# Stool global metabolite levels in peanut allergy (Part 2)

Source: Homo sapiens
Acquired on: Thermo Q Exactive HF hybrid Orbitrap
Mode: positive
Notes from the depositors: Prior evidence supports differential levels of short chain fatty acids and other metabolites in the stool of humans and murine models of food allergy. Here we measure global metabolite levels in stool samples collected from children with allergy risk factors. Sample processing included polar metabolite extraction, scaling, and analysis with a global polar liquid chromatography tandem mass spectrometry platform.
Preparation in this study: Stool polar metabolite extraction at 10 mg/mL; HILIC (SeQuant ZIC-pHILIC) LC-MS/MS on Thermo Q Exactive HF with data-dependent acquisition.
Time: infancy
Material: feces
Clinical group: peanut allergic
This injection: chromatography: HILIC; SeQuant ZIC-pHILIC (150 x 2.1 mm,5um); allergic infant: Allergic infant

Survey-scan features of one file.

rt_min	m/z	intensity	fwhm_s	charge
20.25	138.075	1.3e5	10	-
20.25	175.077	1.2e5	13	-
20.32	187.119	2.9e5	29	-
20.34	212.140	1.3e5	8	-
20.36	175.078	1.3e5	13	-
20.40	184.124	4.2e5	22	-
20.40	176.116	2.6e5	24	-
20.45	128.071	1.6e5	52	-
20.49	180.045	2.2e5	65	1
20.49	137.984	1.8e5	14	-
20.55	144.081	1.7e5	10	-
20.57	141.051	1.4e5	13	-
20.62	163.133	3.0e5	97	-
20.62	130.098	1.5e5	27	-
20.66	124.042	1.5e5	18	-
20.72	212.140	1.7e5	24	-
20.75	236.184	1.6e5	90	-
20.75	131.118	1.2e5	55	-
20.81	215.134	1.3e5	13	-
20.88	165.068	1.5e5	76	-
20.88	245.145	1.5e5	30	1
20.90	137.984	2.2e5	10	-
20.90	212.139	1.7e5	18	-
20.98	213.099	1.3e5	25	1
21.01	124.042	1.6e5	13	-
21.03	125.038	2.1e5	29	-
21.05	186.944	3.2e5	83	-
21.12	147.113	2.0e5	67	-
21.18	72.082	1.3e5	9	-
21.20	124.042	1.7e5	18	-
21.20	88.076	1.4e5	9	-
21.48	120.973	4.5e5	81	-
21.48	137.984	2.4e5	30	-
21.70	72.082	1.4e5	36	-
21.70	124.042	1.2e5	9	-
21.75	124.041	1.7e5	7	-
21.81	124.042	1.2e5	9	-
21.83	213.099	1.3e5	68	-
21.87	122.007	4.9e5	461	1
21.96	72.082	1.6e5	43	-
